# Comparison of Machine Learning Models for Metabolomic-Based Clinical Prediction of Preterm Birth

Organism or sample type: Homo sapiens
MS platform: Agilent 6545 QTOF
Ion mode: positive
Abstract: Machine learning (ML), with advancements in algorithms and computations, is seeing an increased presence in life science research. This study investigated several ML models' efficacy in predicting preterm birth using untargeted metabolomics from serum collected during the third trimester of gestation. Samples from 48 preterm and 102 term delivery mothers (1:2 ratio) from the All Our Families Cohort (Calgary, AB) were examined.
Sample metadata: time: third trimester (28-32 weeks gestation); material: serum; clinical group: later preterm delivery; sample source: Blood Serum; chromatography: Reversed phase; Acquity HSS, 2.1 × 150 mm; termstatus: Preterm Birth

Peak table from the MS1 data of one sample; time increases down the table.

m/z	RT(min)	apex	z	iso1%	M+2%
194.935	0.45	4.6e2	-	-	-
70.991	0.70	4.3e2	-	-	-
74.033	0.74	7.4e2	-	-	-
202.228	0.74	1.2e3	-	-	-
126.999	0.75	1.4e3	-	-	-
157.083	0.75	9.6e2	-	-	-
74.531	0.75	4.8e2	-	-	-
82.014	0.75	4.7e2	-	-	-
161.029	0.75	4.5e2	-	-	-
91.014	0.76	1.9e3	-	-	-
168.025	0.76	1.2e3	-	-	-
66.019	0.76	8.9e2	-	-	-
149.953	0.76	8.3e2	-	-	-
151.950	0.76	5.6e2	-	-	-
153.948	0.76	5.0e2	-	-	-
223.988	0.76	4.6e2	-	-	-
73.532	0.76	3.0e3	-	-	-
68.982	0.76	7.4e2	-	-	-
188.212	0.76	5.3e2	-	-	-
309.165	0.77	2.0e3	-	-	-
116.070	0.77	1.2e3	-	-	-
295.149	0.77	1.1e3	-	-	-
146.081	0.77	6.1e2	-	-	-
133.097	0.77	1.8e3	-	-	-
310.186	0.78	6.6e2	-	-	-
64.016	0.78	4.4e2	-	-	-
156.077	0.78	1.3e3	-	-	-
272.944	0.78	7.9e2	-	-	-
204.956	0.78	7.5e2	-	-	-
220.934	0.78	6.4e2	-	-	-
155.078	0.78	5.1e2	-	-	-
110.071	0.78	5.1e2	-	-	-
169.094	0.79	1.4e3	-	-	-
243.941	0.79	9.8e2	-	-	-
288.921	0.79	7.6e2	-	-	-
340.930	0.79	4.6e2	-	-	-
331.147	0.79	6.0e2	-	-	-
205.154	0.79	4.1e2	-	-	-
608.873	0.80	5.8e2	-	-	-
287.069	0.81	7.9e2	-	-	-
463.024	0.81	4.1e2	-	-	-
212.040	0.81	7.7e2	-	-	-
259.064	0.81	6.5e2	-	-	-
531.012	0.81	5.6e2	-	-	-
179.091	0.81	4.3e2	-	-	-
177.061	0.82	1.0e3	-	-	-
355.056	0.82	6.0e2	-	-	-
427.149	0.82	4.8e2	-	-	-
161.128	0.82	4.7e2	-	-	-
327.051	0.82	2.1e3	-	-	-
200.040	0.82	5.9e2	-	-	-
353.128	0.82	4.3e2	-	-	-
974.810	0.83	2.5e3	-	-	-
736.854	0.83	1.3e3	-	-	-
668.867	0.83	1.3e3	-	-	-
804.842	0.83	1.1e3	-	-	-
378.899	0.83	1.1e3	-	-	-
600.880	0.83	1.0e3	-	-	-
872.828	0.83	1.0e3	-	-	-
214.056	0.83	7.4e2	-	-	-
310.912	0.83	7.1e2	-	-	-
940.815	0.83	6.5e2	-	-	-
582.861	0.83	5.9e2	-	-	-
676.859	0.83	5.6e2	-	-	-
786.822	0.83	4.9e2	-	-	-
812.831	0.83	4.2e2	-	-	-
710.847	0.83	4.2e2	-	-	-
448.178	0.83	2.1e3	-	-	-
446.886	0.83	1.2e3	-	-	-
514.874	0.83	6.5e2	-	-	-
718.835	0.83	5.4e2	-	-	-
744.845	0.83	5.4e2	-	-	-
650.848	0.83	4.7e2	-	-	-
106.951	0.83	4.7e2	-	-	-
211.142	0.83	4.4e2	-	-	-
484.052	0.84	3.0e3	-	-	-
454.202	0.84	2.1e3	-	-	-
552.040	0.84	9.6e2	-	-	-
476.183	0.84	9.4e2	-	-	-
364.052	0.84	8.3e2	-	-	-
302.072	0.84	5.3e2	-	-	-
624.845	0.84	2.4e3	-	-	-
692.832	0.84	2.4e3	-	-	-
760.820	0.84	1.7e3	-	-	-
828.806	0.84	1.3e3	-	-	-
626.843	0.84	5.9e2	-	-	-
620.027	0.84	5.0e2	-	-	-
198.974	0.84	4.3e2	-	-	-
556.858	0.85	2.6e3	-	-	-
488.871	0.85	2.5e3	-	-	-
422.881	0.85	1.1e3	-	-	-
354.893	0.85	9.4e2	-	-	-
490.868	0.85	8.7e2	-	-	-
558.855	0.85	7.3e2	-	-	-
191.040	0.86	1.4e3	-	-	-
284.909	0.86	1.2e3	-	-	-
232.896	0.86	1.1e3	-	-	-
546.829	0.86	9.3e2	-	-	-
614.816	0.86	8.5e2	-	-	-
682.803	0.86	8.0e2	-	-	-
616.814	0.86	5.9e2	-	-	-
548.826	0.86	5.9e2	-	-	-
410.855	0.86	1.5e3	-	-	-
478.841	0.86	1.2e3	-	-	-
412.852	0.86	9.0e2	-	-	-
480.838	0.86	6.0e2	-	-	-
672.774	0.86	4.8e2	-	-	-
606.783	0.86	4.7e2	-	-	-
234.894	0.86	4.3e2	-	-	-
674.772	0.86	4.1e2	-	-	-
342.868	0.87	1.3e3	-	-	-
344.864	0.87	6.9e2	-	-	-
470.809	0.87	5.7e2	-	-	-
276.877	0.87	5.4e2	-	-	-
538.798	0.87	5.1e2	-	-	-
274.880	0.87	8.1e2	-	-	-
402.822	0.87	7.0e2	-	-	-
406.036	0.87	6.3e2	-	-	-
468.813	0.87	5.2e2	-	-	-
317.157	0.88	2.9e3	-	-	-
206.894	0.88	2.0e3	-	-	-
208.890	0.88	1.3e3	-	-	-
400.826	0.88	7.9e2	-	-	-
134.019	0.88	7.1e2	-	-	-
334.837	0.88	5.4e2	-	-	-
332.839	0.88	5.3e2	-	-	-
164.029	0.89	8.9e2	-	-	-
146.081	0.90	7.4e2	-	-	-
60.080	0.90	5.1e2	-	-	-
383.114	0.91	1.5e3	-	-	-
219.026	0.91	1.1e3	-	-	-
432.692	0.91	9.4e2	-	-	-
548.609	0.91	4.3e2	-	-	-
546.611	0.91	4.3e2	-	-	-
254.823	0.91	2.1e3	-	-	-
258.817	0.91	1.4e3	-	-	-
372.736	0.91	1.3e3	-	-	-
374.733	0.91	1.1e3	-	-	-
193.154	0.91	9.4e2	-	-	-
96.922	0.91	7.8e2	-	-	-
490.650	0.91	7.3e2	-	-	-
488.654	0.91	7.0e2	-	-	-
370.739	0.91	6.6e2	-	-	-
106.086	0.91	5.1e2	-	-	-
189.134	0.91	4.8e2	-	-	-
428.698	0.91	4.4e2	-	-	-
98.919	0.91	4.2e2	-	-	-
314.778	0.92	1.4e3	-	-	-
249.106	0.92	5.1e2	-	-	-
434.689	0.92	4.8e2	-	-	-
376.730	0.92	4.3e2	-	-	-
196.865	0.92	1.8e3	-	-	-
82.944	0.92	1.3e3	-	-	-
430.695	0.92	9.9e2	-	-	-
316.775	0.92	8.7e2	-	-	-
312.781	0.92	8.0e2	-	-	-
200.858	0.92	6.8e2	-	-	-
152.022	0.92	6.7e2	-	-	-
378.924	0.92	6.5e2	-	-	-
138.906	0.92	5.8e2	-	-	-
494.840	0.92	5.7e2	-	-	-
198.862	0.93	1.7e3	-	-	-
177.134	0.93	1.1e3	-	-	-
455.964	0.93	5.5e2	-	-	-
140.904	0.93	4.3e2	-	-	-
154.059	0.93	1.4e3	-	-	-
60.055	0.93	1.3e3	-	-	-
261.011	0.93	1.1e3	-	-	-
156.042	0.93	9.8e2	-	-	-
160.035	0.93	8.4e2	-	-	-
173.114	0.93	6.2e2	-	-	-
172.995	0.93	4.8e2	-	-	-
169.985	0.93	4.5e2	-	-	-
230.953	0.93	4.3e2	-	-	-
318.968	0.94	1.0e3	-	-	-
316.110	0.94	5.7e2	-	-	-
231.043	0.94	5.2e2	-	-	-
237.051	0.94	1.4e3	-	-	-
396.008	0.94	1.2e3	-	-	-
398.005	0.94	8.8e2	-	-	-
320.966	0.94	7.6e2	-	-	-
376.926	0.94	6.1e2	-	-	-
453.966	0.94	6.1e2	-	-	-
328.128	0.94	4.5e2	-	-	-
100.112	0.95	1.1e3	-	-	-
169.058	0.95	1.4e3	-	-	-
180.074	0.95	4.1e2	-	-	-
166.085	0.96	2.0e3	-	-	-
142.047	0.96	1.7e3	-	-	-
143.117	0.96	1.2e3	-	-	-
93.055	0.96	5.2e2	-	-	-
204.140	0.96	4.5e2	-	-	-
365.299	0.97	1.0e3	-	-	-
263.008	0.97	4.8e2	-	-	-
247.032	0.97	4.2e2	-	-	-
134.118	0.97	2.5e3	-	-	-
276.216	0.97	2.2e3	-	-	-
176.128	0.97	1.3e3	-	-	-
156.138	0.97	1.0e3	-	-	-
306.152	0.97	9.8e2	-	-	-
943.988	0.97	9.5e2	-	-	-
162.050	0.97	9.2e2	-	-	-
172.133	0.97	9.2e2	-	-	-
217.155	0.97	7.2e2	-	-	-
157.097	0.97	7.2e2	-	-	-
204.159	0.97	6.7e2	-	-	-
395.302	0.97	6.3e2	-	-	-
129.102	0.97	6.2e2	-	-	-
291.068	0.97	6.1e2	-	-	-
138.091	0.97	6.0e2	-	-	-
147.118	0.97	5.4e2	-	-	-
123.117	0.97	4.8e2	-	-	-
299.195	0.97	4.2e2	-	-	-
302.130	0.98	2.8e3	1	12	-
102.092	0.98	2.8e3	-	-	-
208.069	0.98	2.4e3	-	-	-
188.128	0.98	1.7e3	-	-	-
146.092	0.98	1.3e3	-	-	-
215.140	0.98	1.2e3	-	-	-
218.174	0.98	1.2e3	-	-	-
270.957	0.98	9.8e2	-	-	-
234.169	0.98	9.0e2	-	-	-
198.112	0.98	7.8e2	-	-	-
154.084	0.98	7.3e2	-	-	-
208.154	0.98	5.7e2	-	-	-
251.174	0.98	5.4e2	-	-	-
328.222	0.98	5.1e2	-	-	-
237.159	0.98	4.4e2	-	-	-
248.976	0.98	4.3e2	-	-	-
185.098	0.98	4.2e2	-	-	-
115.069	0.98	2.7e3	-	-	-
203.140	0.98	1.8e3	-	-	-
208.094	0.98	1.0e3	-	-	-
215.175	0.98	8.8e2	-	-	-
178.086	0.98	8.0e2	-	-	-
116.107	0.98	7.9e2	-	-	-
446.174	0.98	6.1e2	-	-	-
190.143	0.98	5.5e2	-	-	-
249.156	0.98	4.8e2	-	-	-
212.090	0.98	4.8e2	-	-	-
211.108	0.98	4.2e2	-	-	-
195.074	0.98	4.1e2	-	-	-
120.066	0.99	2.3e3	-	-	-
263.109	0.99	2.0e3	-	-	-
291.104	0.99	9.7e2	-	-	-
186.149	0.99	9.3e2	-	-	-
216.159	0.99	7.0e2	-	-	-
204.123	0.99	6.3e2	-	-	-
311.195	0.99	5.6e2	-	-	-
231.144	0.99	5.1e2	-	-	-
153.065	0.99	4.9e2	-	-	-
172.040	0.99	1.0e3	-	-	-
176.101	0.99	7.8e2	-	-	-
104.071	0.99	6.5e2	-	-	-
98.097	0.99	4.9e2	-	-	-
224.089	0.99	4.5e2	-	-	-
200.111	0.99	4.2e2	-	-	-
141.068	1.00	2.2e3	-	-	-
180.101	1.00	1.5e3	-	-	-
170.092	1.00	1.2e3	-	-	-
146.081	1.00	1.2e3	-	-	-
262.128	1.00	1.2e3	-	-	-
187.108	1.00	1.0e3	-	-	-
148.060	1.00	8.3e2	-	-	-
187.090	1.00	6.6e2	-	-	-
226.114	1.00	4.6e2	-	-	-
210.113	1.00	4.4e2	-	-	-
147.077	1.00	2.4e3	-	-	-
241.154	1.00	8.9e2	-	-	-
168.076	1.00	5.5e2	-	-	-
152.069	1.01	9.0e2	-	-	-
162.076	1.01	7.5e2	-	-	-
219.084	1.01	6.5e2	-	-	-
234.066	1.01	6.2e2	-	-	-
194.117	1.01	4.2e2	-	-	-
133.032	1.02	1.5e3	-	-	-
260.113	1.02	1.4e3	-	-	-
170.081	1.02	1.3e3	-	-	-
126.055	1.02	8.1e2	-	-	-
213.123	1.02	2.1e3	-	-	-
102.127	1.02	1.9e3	-	-	-
205.047	1.02	1.6e3	-	-	-
159.028	1.02	1.1e3	-	-	-
129.066	1.02	7.5e2	-	-	-
90.055	1.02	7.2e2	-	-	-
247.078	1.02	6.8e2	-	-	-
194.556	1.02	6.1e2	-	-	-
158.092	1.02	5.5e2	-	-	-
170.040	1.02	4.5e2	-	-	-
148.097	1.03	2.8e3	-	-	-
70.065	1.03	9.9e2	-	-	-
159.063	1.03	7.0e2	-	-	-
234.097	1.03	4.8e2	-	-	-
240.084	1.03	9.5e2	-	-	-
123.092	1.03	9.2e2	-	-	-
284.169	1.03	9.1e2	-	-	-
282.118	1.03	6.8e2	-	-	-
220.118	1.04	1.5e3	-	-	-
136.075	1.04	1.4e3	-	-	-
190.107	1.04	1.3e3	-	-	-
202.107	1.04	1.2e3	-	-	-
174.112	1.04	1.1e3	-	-	-
184.058	1.04	8.3e2	-	-	-
134.027	1.04	6.0e2	-	-	-
173.042	1.04	4.3e2	-	-	-
231.084	1.04	1.2e3	-	-	-
140.032	1.04	1.1e3	-	-	-
165.054	1.04	1.1e3	-	-	-
128.070	1.04	1.1e3	-	-	-
167.091	1.04	9.7e2	-	-	-
123.044	1.04	7.9e2	-	-	-
172.096	1.04	6.5e2	-	-	-
226.068	1.04	4.3e2	-	-	-
192.087	1.05	1.5e3	-	-	-
160.097	1.05	1.2e3	-	-	-
137.046	1.05	1.2e3	-	-	-
232.117	1.05	7.9e2	-	-	-
102.055	1.05	5.8e2	-	-	-
176.092	1.05	5.3e2	-	-	-
198.074	1.05	1.9e3	-	-	-
217.119	1.05	1.2e3	-	-	-
146.081	1.05	1.2e3	-	-	-
216.097	1.05	1.0e3	-	-	-
229.119	1.05	9.0e2	-	-	-
151.061	1.05	5.7e2	-	-	-
188.092	1.07	8.6e2	-	-	-
204.088	1.07	4.3e2	-	-	-
143.031	1.08	8.2e2	-	-	-
219.102	1.08	4.5e2	-	-	-
100.076	1.09	6.1e2	-	-	-
158.044	1.10	1.4e3	-	-	-
152.032	1.12	1.9e3	-	-	-
98.984	1.12	1.2e3	-	-	-
175.048	1.12	4.3e2	-	-	-
131.930	1.13	1.9e3	-	-	-
133.926	1.13	6.1e2	-	-	-
226.934	1.13	4.2e2	-	-	-
182.951	1.14	1.2e3	-	-	-
90.091	1.14	6.9e2	-	-	-
166.978	1.14	4.5e2	-	-	-
223.048	1.14	1.5e3	-	-	-
224.936	1.14	7.4e2	-	-	-
238.013	1.15	2.1e3	1	20	-
176.550	1.15	1.1e3	-	-	-
120.014	1.15	7.8e2	-	-	-
172.956	1.15	7.4e2	-	-	-
94.018	1.15	6.5e2	-	-	-
184.949	1.15	6.1e2	-	-	-
202.060	1.15	6.1e2	-	-	-
209.060	1.15	2.4e3	-	-	-
154.047	1.15	1.5e3	-	-	-
156.036	1.15	1.3e3	-	-	-
104.040	1.16	1.4e3	-	-	-
112.991	1.16	1.3e3	-	-	-
81.010	1.17	1.2e3	-	-	-
139.979	1.17	6.2e2	-	-	-
270.057	1.17	5.0e2	-	-	-
193.997	1.18	1.7e3	-	-	-
188.000	1.18	1.5e3	-	-	-
85.498	1.18	9.4e2	-	-	-
191.972	1.18	5.9e2	-	-	-
88.018	1.18	4.7e2	-	-	-
107.966	1.18	4.3e2	-	-	-
215.070	1.18	1.5e3	-	-	-
286.043	1.18	1.4e3	-	-	-
157.083	1.18	8.5e2	-	-	-
86.518	1.19	2.5e3	-	-	-
94.504	1.19	2.1e3	-	-	-
313.080	1.19	1.6e3	-	-	-
136.048	1.19	8.4e2	-	-	-
161.029	1.19	5.7e2	-	-	-
128.950	1.19	5.3e2	-	-	-
89.507	1.20	2.0e3	-	-	-
147.031	1.20	5.9e2	-	-	-
90.507	1.20	4.5e2	-	-	-
192.979	1.20	3.0e3	-	-	-
66.004	1.20	2.3e3	-	-	-
158.962	1.20	9.5e2	-	-	-
289.020	1.20	4.4e2	-	-	-
191.053	1.21	3.0e3	-	-	-
132.004	1.21	9.0e2	-	-	-
205.047	1.21	6.5e2	-	-	-
149.046	1.21	2.4e3	-	-	-
167.091	1.21	1.2e3	-	-	-
162.051	1.21	7.3e2	-	-	-
214.141	1.22	1.8e3	-	-	-
196.042	1.22	9.0e2	-	-	-
251.043	1.22	7.0e2	-	-	-
208.068	1.22	6.8e2	-	-	-
325.110	1.22	6.0e2	-	-	-
248.080	1.22	5.0e2	-	-	-
284.169	1.23	1.3e3	-	-	-
315.001	1.23	6.4e2	-	-	-
391.076	1.23	5.9e2	-	-	-
98.096	1.23	5.2e2	-	-	-
199.115	1.23	2.4e3	-	-	-
148.097	1.23	1.9e3	-	-	-
247.078	1.23	1.3e3	-	-	-
152.068	1.23	1.1e3	-	-	-
194.619	1.23	9.2e2	-	-	-
